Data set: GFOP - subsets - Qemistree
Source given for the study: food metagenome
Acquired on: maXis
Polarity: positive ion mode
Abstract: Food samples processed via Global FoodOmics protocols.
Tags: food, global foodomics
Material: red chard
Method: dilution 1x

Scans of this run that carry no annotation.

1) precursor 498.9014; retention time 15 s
mz=80.9492 int=6
mz=137.0595 int=12
mz=138.9067 int=8
mz=140.0692 int=35
mz=150.0183 int=3
mz=154.0871 int=3
mz=156.0374 int=3
mz=185.0420 int=12
mz=196.8653 int=8
mz=198.8639 int=5
mz=203.0515 int=36
mz=206.8931 int=3
mz=225.0359 int=3
mz=256.8200 int=4
mz=365.1063 int=100
mz=366.1076 int=11
mz=381.0807 int=7
mz=439.1383 int=4

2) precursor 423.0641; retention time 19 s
mz=137.0595 int=10
mz=154.0861 int=6
mz=185.0405 int=20
mz=203.0534 int=48
mz=204.0558 int=6
mz=247.0414 int=3
mz=365.1056 int=100
mz=366.1075 int=15
mz=367.1078 int=3

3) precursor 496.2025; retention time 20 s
mz=137.0597 int=100
mz=138.0632 int=11
mz=154.0865 int=33
mz=155.0892 int=4

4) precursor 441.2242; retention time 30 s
mz=160.0757 int=100
mz=161.0783 int=13
mz=177.1022 int=13

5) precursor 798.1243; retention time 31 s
mz=160.0759 int=100
mz=161.0792 int=11
mz=177.1016 int=22
mz=178.1055 int=4
mz=622.0295 int=16

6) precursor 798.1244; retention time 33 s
mz=160.0753 int=100
mz=161.0777 int=12
mz=177.1022 int=22
mz=178.1067 int=4
mz=622.0331 int=19
mz=623.0333 int=4

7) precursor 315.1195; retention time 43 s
mz=91.0558 int=6
mz=105.0348 int=28
mz=118.0869 int=16
mz=137.0605 int=32
mz=145.0679 int=4
mz=149.0596 int=100
mz=150.0640 int=8
mz=151.0720 int=12
mz=153.0540 int=14
mz=161.0594 int=8
mz=175.0764 int=11
mz=179.0672 int=7
mz=185.0596 int=5
mz=195.0690 int=7
mz=203.0692 int=11
mz=215.0719 int=4
mz=233.0780 int=5
mz=245.0857 int=7

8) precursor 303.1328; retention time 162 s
mz=91.0550 int=3
mz=123.0450 int=3
mz=133.0514 int=4
mz=137.0583 int=18
mz=150.0560 int=5
mz=151.0632 int=5
mz=201.0919 int=17
mz=229.0524 int=3
mz=229.0869 int=15
mz=286.1065 int=100
mz=287.1109 int=20
mz=288.1129 int=4

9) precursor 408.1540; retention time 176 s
mz=107.0879 int=9
mz=131.0867 int=62
mz=145.1026 int=22
mz=149.0960 int=52
mz=162.0208 int=12
mz=163.1154 int=12
mz=177.0502 int=10
mz=191.1071 int=31
mz=203.0535 int=100
mz=209.1176 int=67
mz=210.1194 int=13
mz=231.0990 int=15
mz=249.1144 int=10
mz=265.0702 int=9
mz=283.0863 int=34
mz=307.0883 int=20
mz=325.0947 int=25
mz=391.1518 int=11

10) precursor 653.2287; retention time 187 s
mz=175.0390 int=12
mz=207.0650 int=100
mz=208.0677 int=14
mz=337.1041 int=6
mz=351.1070 int=4
mz=369.1192 int=6

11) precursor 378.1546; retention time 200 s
mz=137.0598 int=4
mz=155.0693 int=5
mz=179.0701 int=100
mz=180.0732 int=10
mz=183.0655 int=12
mz=207.0669 int=9
mz=225.0762 int=10
mz=243.0889 int=5

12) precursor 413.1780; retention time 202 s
mz=203.0506 int=5
mz=251.1249 int=3
mz=285.0988 int=2
mz=286.0894 int=2
mz=394.1260 int=13
mz=395.1379 int=2
mz=410.1895 int=5
mz=411.1631 int=8
mz=413.1801 int=100
